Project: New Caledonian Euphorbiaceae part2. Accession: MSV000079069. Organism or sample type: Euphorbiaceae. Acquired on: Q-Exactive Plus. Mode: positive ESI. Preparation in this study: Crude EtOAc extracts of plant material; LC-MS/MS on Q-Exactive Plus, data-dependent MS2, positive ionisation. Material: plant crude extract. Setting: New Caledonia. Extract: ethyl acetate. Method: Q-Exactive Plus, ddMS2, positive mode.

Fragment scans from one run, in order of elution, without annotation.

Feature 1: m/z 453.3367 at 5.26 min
strong [33-100%] at m/z 81.0704 83.0496 93.0704 95.0859 107.0858 109.1015 119.0856 121.1013 133.1012 135.1168 145.1014 147.1170 149.1330 159.1166 161.1324 173.1329 175.1481 187.1478 189.1640 201.1637 215.1797.
medium [8-33%] at m/z 105.0704.

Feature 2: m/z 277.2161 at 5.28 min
strong [33-100%] at m/z 79.0548 93.0703 107.0858 121.1014 135.1169.
medium [8-33%] at m/z 55.0549 67.0548 69.0705 81.0704 83.0860 95.0859 105.0701 109.1015 119.0857 133.1012 147.1167 149.1324 277.2161.
weak [0-8%] at m/z 91.0546 97.1016 131.0855 136.1202.

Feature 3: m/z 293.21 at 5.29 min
strong [33-100%] at m/z 293.2108.
medium [8-33%] at m/z 67.0548 69.0705 81.0704 93.0704 95.0495 95.0859 151.1116.
weak [0-8%] at m/z 55.0550 57.0705 79.0549 81.0341 83.0859 105.0701 107.0856 109.0650 121.1012 123.0807 133.1009 137.0959 163.1115 275.2011.

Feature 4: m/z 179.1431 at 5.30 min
strong [33-100%] at m/z 81.0704 95.0859 155.9747 161.1325 179.1430.
medium [8-33%] at m/z 55.0549 61.0114 67.0548 69.0705 83.0861 91.0547 93.0704 97.0652 105.0703 107.0859 109.1014 119.0856 121.1013 133.1011 134.9561 157.0105 174.9851.

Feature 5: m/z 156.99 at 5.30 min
strong [33-100%] at m/z 106.9922 115.9643 125.0026.
medium [8-33%] at m/z 74.9381 78.9975 92.9485 97.0080 133.9747.
weak [0-8%] at m/z 102.0917.

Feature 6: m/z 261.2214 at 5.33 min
strong [33-100%] at m/z 81.0704 85.0653 93.0704 95.0859 105.0702 107.0858 109.0649 109.1015 119.0857 121.1014 123.1170 133.1013 135.1167 147.1170 149.1328 161.1324 173.1336 187.1479 203.1793 243.1011 243.2106 261.2210.

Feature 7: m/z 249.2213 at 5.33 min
strong [33-100%] at m/z 57.0706 67.0549 69.0705 81.0704 83.0496 93.0702 95.0859 107.0858 109.0651 109.1015 119.0857 133.1012 137.0960 147.1166 249.2213.
medium [8-33%] at m/z 55.0549 79.0548 83.0859 91.0547 105.0699 121.1014 203.1788.

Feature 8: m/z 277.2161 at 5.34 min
strong [33-100%] at m/z 79.0547 81.0704 93.0703 95.0859 107.0858 121.1013 135.1168.
medium [8-33%] at m/z 55.0549 67.0548 69.0705 83.0496 83.0860 91.0546 105.0702 109.1015 119.0856 133.1012 147.1166 149.1324 277.2160.
weak [0-8%] at m/z 97.1014 161.1319.

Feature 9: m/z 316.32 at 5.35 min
strong [33-100%] at m/z 316.3208.
medium [8-33%] at m/z 88.0761 106.0865 298.3099.
weak [0-8%] at m/z 57.0705 70.0658 71.0860 85.1017 102.0916 272.2950 299.3129.

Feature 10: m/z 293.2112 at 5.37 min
strong [33-100%] at m/z 293.2110.
medium [8-33%] at m/z 95.0495 151.1118.
weak [0-8%] at m/z 57.0706 67.0549 69.0705 71.0861 79.0546 81.0339 81.0704 91.0546 93.0704 95.0860 99.0806 105.0702 107.0859 109.1016 119.0859 121.1012 149.0961 177.1277 179.1427.

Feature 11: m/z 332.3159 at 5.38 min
strong [33-100%] at m/z 284.2945 332.3157.
medium [8-33%] at m/z 56.0502 58.0658 74.0606 88.0761 118.0865 122.0813 285.2979.
weak [0-8%] at m/z 57.0705 60.0450 63.9426 71.0861 85.1017 86.0605 314.3050.

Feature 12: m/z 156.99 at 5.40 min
strong [33-100%] at m/z 106.9922 115.9643 125.0026.
medium [8-33%] at m/z 74.9381 78.9976 92.9485 97.0080 133.9747.
weak [0-8%] at m/z 102.0916.

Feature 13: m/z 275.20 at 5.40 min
strong [33-100%] at m/z 91.0546 105.0702 119.0857 133.1012 147.1167 275.2005.
medium [8-33%] at m/z 55.0549 64.0769 67.0549 69.0705 79.0548 81.0703 83.0860 93.0703 95.0859 107.0858 121.1013 131.0855 135.1168 145.1012 159.1168 257.1898.

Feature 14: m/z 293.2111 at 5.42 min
strong [33-100%] at m/z 55.0549 67.0548 69.0705 79.0547 81.0704 83.0860 91.0546 93.0703 95.0495 95.0859 97.1015 105.0702 107.0858 119.0857 121.1013 133.1012 147.1169 149.0959 275.2002 293.2107.
medium [8-33%] at m/z 109.1014 125.0961.

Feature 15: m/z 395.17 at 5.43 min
strong [33-100%] at m/z 98.0968 311.1168.
medium [8-33%] at m/z 182.1540.
weak [0-8%] at m/z 57.0705 81.0703 95.0859 96.0813 99.1002 312.1199 395.1735.

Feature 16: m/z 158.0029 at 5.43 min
strong [33-100%] at m/z 106.9922 115.9643 125.0026.
medium [8-33%] at m/z 55.9351 74.9381 76.9335 78.9975 97.0080 117.9597 128.9508.
weak [0-8%] at m/z 92.9485 94.9438 102.0916 116.9608 130.0079 131.0856 133.9746 135.9454 135.9699 146.9611 153.9557.

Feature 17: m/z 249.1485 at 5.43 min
strong [33-100%] at m/z 137.0597.
medium [8-33%] at m/z 79.0547 81.0704 107.0858 111.0443.
weak [0-8%] at m/z 55.0550 67.0548 91.0545 93.0702 95.0859 105.0702 109.0650 119.0858 125.0599 133.1012 135.0805 138.0631 147.1167 151.0755 161.0959 185.1326 203.1790.

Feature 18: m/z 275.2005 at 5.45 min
strong [33-100%] at m/z 81.0704 91.0546 93.0702 95.0859 105.0702 119.0857 133.1012 145.1012 147.1168 159.1168 275.2004.
medium [8-33%] at m/z 55.0550 67.0548 69.0705 79.0547 83.0860 107.0858 109.1013 121.1014 131.0855 161.1323 173.1324.

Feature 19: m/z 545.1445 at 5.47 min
strong [33-100%] at m/z 459.1071 471.1072 487.1020.
medium [8-33%] at m/z 427.0807 428.0870 429.0998 441.0988 444.0822 445.0914 456.0831 460.1109 470.0995 488.1064 545.1449.
weak [0-8%] at m/z 414.0717 415.0794 430.1101 446.0950 453.0956 455.0765 472.0790 502.1251.

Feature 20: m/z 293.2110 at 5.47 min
strong [33-100%] at m/z 55.0549 67.0548 69.0704 79.0547 81.0703 83.0860 91.0545 93.0702 95.0495 95.0858 105.0701 107.0858 109.1015 111.0442 119.0857 121.1013 133.1012 135.1168 137.0960 151.1117 219.1740 293.2104.

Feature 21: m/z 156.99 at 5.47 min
strong [33-100%] at m/z 106.9922 115.9642 125.0025.
medium [8-33%] at m/z 74.9380 78.9975 92.9484 97.0079 133.9746.
weak [0-8%] at m/z 102.0917.

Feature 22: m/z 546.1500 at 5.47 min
strong [33-100%] at m/z 445.0905 459.1069 460.1109 471.1060 487.1015 488.1051.
medium [8-33%] at m/z 414.0713 415.0784 427.0801 428.0847 429.0982 430.1064 441.0974 442.1013 444.0806 446.0959 455.0740 456.0826 457.0871 461.1141 470.0990 472.1179.

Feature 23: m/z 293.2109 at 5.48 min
strong [33-100%] at m/z 55.0549 67.0548 69.0705 79.0549 81.0704 83.0860 91.0546 93.0702 95.0496 95.0858 105.0701 107.0858 109.1015 111.0443 121.1014 133.1012 135.1166 149.0960 151.1118 219.1744 275.1998 293.2109.

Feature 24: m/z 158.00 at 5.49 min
strong [33-100%] at m/z 106.9922 115.9643 117.9597 125.0026.
medium [8-33%] at m/z 55.9351 74.9381 76.9335 78.9975 97.0080 128.9508.
weak [0-8%] at m/z 90.9482 92.9485 94.9439 102.0917 116.9605 130.0080 133.9747 135.9454 135.9700 146.9613 148.0185 153.9556.

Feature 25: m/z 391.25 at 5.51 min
strong [33-100%] at m/z 149.0232.
medium [8-33%] at m/z 57.0706 71.0861 391.2463.
weak [0-8%] at m/z 150.0266 167.0340 211.0939.

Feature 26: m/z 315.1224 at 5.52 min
strong [33-100%] at m/z 103.0545 131.0491 137.0596 148.0517 163.0752 176.0467.
medium [8-33%] at m/z 60.0450 107.0490 135.0804 151.0752 165.0546 191.0701 195.0801 223.0753 266.2473 283.0957.
weak [0-8%] at m/z 81.0701 109.0649 164.0791 187.1113 243.1022 253.0865.

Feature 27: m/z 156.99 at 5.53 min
strong [33-100%] at m/z 106.9923 115.9643 125.0027.
medium [8-33%] at m/z 74.9381 78.9975 92.9485 97.0080 133.9747.
weak [0-8%] at m/z 102.0917.

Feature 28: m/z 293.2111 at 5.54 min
strong [33-100%] at m/z 55.0186 55.0550 67.0549 69.0705 71.0862 79.0548 81.0704 83.0860 91.0547 93.0703 95.0495 95.0859 97.1015 105.0704 107.0858 119.0859 121.1015 125.0962 133.1012 149.0963 151.1118 293.2097.

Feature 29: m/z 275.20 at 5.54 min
strong [33-100%] at m/z 55.0550 67.0548 79.0547 81.0703 91.0545 93.0704 95.0859 105.0702 107.0859 109.1017 119.0858 121.1014 133.1013 145.1012 147.1168 149.0960 159.1171 275.2003.
medium [8-33%] at m/z 69.0705 83.0861 131.0858 161.1327.

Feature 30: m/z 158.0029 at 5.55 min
strong [33-100%] at m/z 106.9922 115.9643 117.9597 125.0026.
medium [8-33%] at m/z 55.9351 74.9381 76.9335 78.9975 97.0079 128.9508 133.9746.
weak [0-8%] at m/z 90.9482 92.9485 94.9438 102.0916 116.9617 130.0079 135.9454 135.9698 146.9612.

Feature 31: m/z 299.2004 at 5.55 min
strong [33-100%] at m/z 173.0961 187.1116 199.1117 211.1115 213.1273.
medium [8-33%] at m/z 55.0548 57.0705 81.0703 83.0859 95.0859 104.0708 147.0803 159.0806 185.0962 197.0958 201.1277 215.1426 225.1276 239.1430 241.1583 281.1900 299.1998.

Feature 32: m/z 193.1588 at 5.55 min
strong [33-100%] at m/z 95.0495 107.0857 109.0650 119.0856 123.1169 133.1012 135.1167 175.1480 193.1586.
medium [8-33%] at m/z 69.0705 71.0498 81.0704 85.0653 93.0703 95.0859 97.1014 105.0701 107.9602 109.1013 121.1015 135.0441 137.0959.

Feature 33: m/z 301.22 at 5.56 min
strong [33-100%] at m/z 187.1116.
medium [8-33%] at m/z 188.1150 199.1117 213.1268 301.2156.
weak [0-8%] at m/z 55.0548 81.0703 83.0859 93.0701 95.0857 104.0709 107.0856 145.1013 147.1170 155.0853 159.0802 159.1168 173.0957 201.1270 241.1584 243.1748 283.2052.

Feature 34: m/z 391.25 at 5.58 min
strong [33-100%] at m/z 149.0232 391.2454.
medium [8-33%] at m/z 57.0706 71.0861.
weak [0-8%] at m/z 150.0265.

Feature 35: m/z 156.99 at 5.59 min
strong [33-100%] at m/z 106.9923 115.9643 125.0027.
medium [8-33%] at m/z 74.9381 78.9975 92.9485 97.0080 133.9747.

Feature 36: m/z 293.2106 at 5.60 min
strong [33-100%] at m/z 57.0706 81.0704 93.0703 95.0496 95.0859 149.0959 151.1117 293.2103.
medium [8-33%] at m/z 55.0550 67.0548 69.0705 79.0546 83.0861 105.0701 107.0859 119.0859 121.1013 133.1011 147.1166 163.1121 247.2049 275.2005.

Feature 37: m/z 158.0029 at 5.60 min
strong [33-100%] at m/z 106.9922 115.9643 117.9597 125.0026.
medium [8-33%] at m/z 55.9351 74.9381 76.9335 78.9976 97.0080 128.9508 133.9747.
weak [0-8%] at m/z 92.9485 94.9439 102.0917 116.9607 130.0081 135.9455 135.9701 146.9613 148.0185 158.0030.

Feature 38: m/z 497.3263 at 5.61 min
strong [33-100%] at m/z 95.0858 107.0857 109.1012 119.0856 121.1013 133.1009 135.1165 147.1166 159.1166 161.1323 173.1324 175.1480 185.1321 187.1479 205.1587 236.1491 259.1694 285.1850 419.2946.
medium [8-33%] at m/z 63.9630 171.1165 437.3049.

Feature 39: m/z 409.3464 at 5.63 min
strong [33-100%] at m/z 81.0704 95.0860 107.0858 109.1015 119.0857 121.1014 133.1013 135.1169 145.1011 147.1169 149.1325 161.1325 163.1480 175.1480 187.1481 189.1640.
medium [8-33%] at m/z 105.0701 123.1171 159.1169 173.1326 177.1637 201.1637.

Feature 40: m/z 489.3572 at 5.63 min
strong [33-100%] at m/z 201.1639 205.1587 443.3518.
medium [8-33%] at m/z 81.0704 95.0860 107.0855 109.1016 119.0857 121.1015 133.1012 147.1166 149.1323 163.1480 175.1481 177.1640 187.1482 203.1066 203.1792 347.2569 373.2734 425.3444 444.3554.

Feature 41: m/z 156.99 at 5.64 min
strong [33-100%] at m/z 106.9923 115.9643 125.0027.
medium [8-33%] at m/z 74.9381 92.9486 97.0080 133.9748.
weak [0-8%] at m/z 78.9976 102.0917.

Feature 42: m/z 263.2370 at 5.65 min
strong [33-100%] at m/z 67.0549 81.0704 93.0704 95.0860 109.1015 133.1012 147.1169.
medium [8-33%] at m/z 57.0706 69.0705 79.0548 83.0862 91.0547 105.0703 107.0859 119.0858 121.1015 123.1171 135.1169 161.1325 217.1949 245.2262 263.2363.

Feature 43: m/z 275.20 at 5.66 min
strong [33-100%] at m/z 81.0704 91.0548 95.0859 105.0701 107.0858 119.0857 133.1012 147.1168 159.1166 275.2002.
medium [8-33%] at m/z 55.0550 67.0549 69.0705 79.0547 83.0860 93.0703 109.1016 117.0700 121.1016 131.0856 145.1013 161.1324.

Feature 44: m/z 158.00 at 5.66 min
strong [33-100%] at m/z 106.9922 115.9643 117.9597 125.0026.
medium [8-33%] at m/z 55.9351 74.9381 76.9335 78.9975 97.0079 128.9508 133.9746.
weak [0-8%] at m/z 90.9481 92.9485 94.9439 102.0917 116.9608 130.0078 135.9454 135.9700 146.9612 148.0181 158.0028.

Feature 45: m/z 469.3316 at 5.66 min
strong [33-100%] at m/z 81.0702 95.0859 107.0858 109.1011 121.1017 133.1014 135.1167 147.1169 149.1323 161.1324 173.1323 187.1480 189.1639 191.1793 233.1539.
medium [8-33%] at m/z 93.0702 105.0702 119.0857 145.1011 175.1483 203.1797 469.3268.

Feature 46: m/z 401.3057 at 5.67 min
strong [33-100%] at m/z 57.0342 81.0704 93.0703 95.0859 107.0858 109.1017 113.0963 119.0857 121.1014 133.1013 135.1167 145.1011 147.1167 149.1324 157.1011 159.1169 175.1115 175.1479 187.1481 189.1639 383.2940 401.3063.

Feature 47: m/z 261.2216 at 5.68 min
strong [33-100%] at m/z 67.0549 79.0548 81.0705 93.0704 95.0860 105.0703 107.0859 109.1016 119.0858 121.1014 131.0857 133.1014 135.1170 145.1013 147.1169 149.1326 159.1170 161.1324 173.1327 187.1485 243.2110 261.2213.

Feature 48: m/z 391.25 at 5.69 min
strong [33-100%] at m/z 149.0234 391.2455.
medium [8-33%] at m/z 57.0706 71.0862.
weak [0-8%] at m/z 150.0265 167.0339.

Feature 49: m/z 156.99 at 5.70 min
strong [33-100%] at m/z 106.9922 115.9643 125.0026.
medium [8-33%] at m/z 74.9381 92.9485 97.0080 133.9746.
weak [0-8%] at m/z 78.9975 102.0916.

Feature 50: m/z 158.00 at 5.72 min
strong [33-100%] at m/z 106.9923 115.9644 117.9598 125.0027.
medium [8-33%] at m/z 55.9351 74.9381 76.9336 78.9976 97.0080 102.0918 128.9509 133.9748.
weak [0-8%] at m/z 57.0706 92.9486 94.9440 116.9608 130.0083 131.0857 135.9456 135.9701 146.9613 158.0032.

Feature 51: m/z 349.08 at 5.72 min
strong [33-100%] at m/z 317.0576 339.2111.
medium [8-33%] at m/z 302.0335 318.0613 321.2003.
weak [0-8%] at m/z 64.0848 67.0549 81.0704 165.9709 226.1000 259.0500 303.1891 333.0524 337.1960 340.2148.

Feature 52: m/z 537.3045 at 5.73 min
strong [33-100%] at m/z 537.3012.
weak [0-8%] at m/z 60.0345 81.0704 93.0702 95.0496 95.0862 97.1016 106.8888 107.0861 114.0918 193.9197 241.0744 243.9639 326.8755 414.8748 449.7294.

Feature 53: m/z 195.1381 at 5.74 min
strong [33-100%] at m/z 67.0549 81.0340 81.0704 93.0703 95.0859 133.1013 135.1168.
medium [8-33%] at m/z 69.0705 79.0548 83.0497 91.0546 97.0653 107.0858 117.0700 121.0650 131.0855 149.1326 159.1167 166.9953 177.1273 185.0059 195.1384.

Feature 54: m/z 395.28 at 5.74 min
strong [33-100%] at m/z 98.0968 311.1170.
medium [8-33%] at m/z 182.1539.
weak [0-8%] at m/z 57.0706 81.0704 85.0652 95.0859 96.0812 99.0996 107.0858 119.0858 121.1016 133.1013 161.1326 312.1194 322.3114 395.2783.

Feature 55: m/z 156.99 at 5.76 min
strong [33-100%] at m/z 106.9922 115.9642 125.0026.
medium [8-33%] at m/z 74.9381 92.9485 97.0079 133.9746.
weak [0-8%] at m/z 78.9975 102.0916.

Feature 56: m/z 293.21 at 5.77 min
strong [33-100%] at m/z 125.0598 151.1115 293.2090.
medium [8-33%] at m/z 55.0549 63.9685 67.0548 69.0704 79.0546 81.0703 93.0704 95.0495 95.0859 97.0651 105.0701 107.0493 107.0858 111.0444 119.0856 133.1011 149.0962 247.2055 275.2000.

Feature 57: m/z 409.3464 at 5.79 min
strong [33-100%] at m/z 95.0860 107.0859 109.1015 121.1014 149.1325 163.1481 175.1482 177.1638 203.1795 205.1588.
medium [8-33%] at m/z 81.0704 93.0703 105.0701 119.0857 123.1171 133.1012 135.1169 147.1169 161.1324 163.1117 187.1481 189.1638.

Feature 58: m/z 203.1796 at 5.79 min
strong [33-100%] at m/z 95.0859 105.0702 109.1015 119.0857 133.1012 147.1168 161.1325 203.1795.
medium [8-33%] at m/z 69.0705 81.0704 84.9602 91.0546 93.0703 107.0859 121.1014 175.1481.
weak [0-8%] at m/z 55.0550 67.0548 83.0860 123.1169 134.1044 148.1199.

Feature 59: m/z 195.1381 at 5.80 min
strong [33-100%] at m/z 67.0549 81.0340 81.0704 93.0703 95.0859 107.0858 135.1169 195.1377.
medium [8-33%] at m/z 69.0705 79.0548 83.0496 91.0547 97.0652 117.0702 121.0651 121.1014 131.0857 133.1013 149.1327 159.1170 166.9953 177.1272.

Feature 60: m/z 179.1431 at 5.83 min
strong [33-100%] at m/z 67.0549 79.0548 81.0704 83.0497 91.0547 93.0703 95.0860 97.0652 119.0858 179.1431.
medium [8-33%] at m/z 55.0550 69.0705 81.0340 83.0861 105.0702 107.0859 109.1016 111.0807 113.0964 133.1013 135.1169 161.1325.

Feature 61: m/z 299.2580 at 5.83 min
strong [33-100%] at m/z 55.0550 69.0705 81.0704 83.0860 95.0860 97.1016 109.1014 121.1012.
medium [8-33%] at m/z 57.0706 67.0549 93.0705 97.0650 107.0859 111.1173 119.0858 123.1170 133.1013 135.1166 147.1166 149.1327 161.1326 163.1485.

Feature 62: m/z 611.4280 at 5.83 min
strong [33-100%] at m/z 317.2089 335.2065.
medium [8-33%] at m/z 318.2123 336.2083 353.2173.
weak [0-8%] at m/z 65.8972 333.1742 351.1840.

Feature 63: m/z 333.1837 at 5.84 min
strong [33-100%] at m/z 56.9655 67.0548 72.9233 81.0703 93.0703 95.0501 107.0862 116.1441 139.9523 215.8313 237.0799 275.1121.
